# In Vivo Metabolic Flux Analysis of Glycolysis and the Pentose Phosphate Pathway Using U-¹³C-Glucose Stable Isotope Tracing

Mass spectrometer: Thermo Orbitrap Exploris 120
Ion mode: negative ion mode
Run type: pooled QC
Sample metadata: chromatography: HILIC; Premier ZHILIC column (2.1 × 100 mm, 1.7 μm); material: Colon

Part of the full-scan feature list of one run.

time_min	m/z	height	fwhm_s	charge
4.22	141.1277	3.7e4	3	-
4.23	120.0205	1.0e5	14	-
4.23	73.0295	1.4e5	2	-
4.23	82.0037	2.7e4	3	-
4.24	117.0207	2.2e5	8	-
4.24	145.9656	6.5e4	3	-
4.24	109.0119	2.7e4	3	-
4.25	84.9906	3.1e5	7	-
4.27	126.9051	6.4e4	4	-
4.28	85.0295	8.3e4	2	-
4.28	143.9915	2.7e4	5	-
4.28	130.0874	1.8e5	5	-
4.28	93.0457	3.3e4	2	-
4.29	120.0166	3.7e4	3	-
4.29	105.0192	3.6e4	3	-
4.30	79.0176	7.2e4	4	-
4.30	100.9461	5.9e4	3	-
4.30	106.0285	5.1e4	6	-
4.30	98.9490	2.0e5	4	-
4.30	156.9908	1.4e5	14	-
4.30	112.9993	7.8e4	3	-
4.30	113.0550	6.3e4	22	-
4.30	76.9700	6.1e4	12	-
4.30	132.0665	2.7e4	4	-
4.31	94.9806	6.8e4	4	-
4.31	125.0107	5.8e4	12	-
4.31	130.0509	5.0e4	12	-
4.31	119.9761	4.5e4	11	-
4.31	72.9931	4.5e4	3	-
4.31	83.0251	3.7e4	12	-
4.32	85.0043	2.5e5	7	-
4.32	73.0295	1.5e5	5	-
4.32	126.0032	9.1e4	5	-
4.33	136.0332	2.2e5	3	-
4.33	98.9490	2.1e5	2	-
4.33	114.0197	3.0e4	6	-
4.33	129.0193	2.8e5	3	-
4.33	80.0017	2.1e5	3	-
4.33	112.9856	1.2e5	3	-
4.33	94.9806	8.0e4	8	-
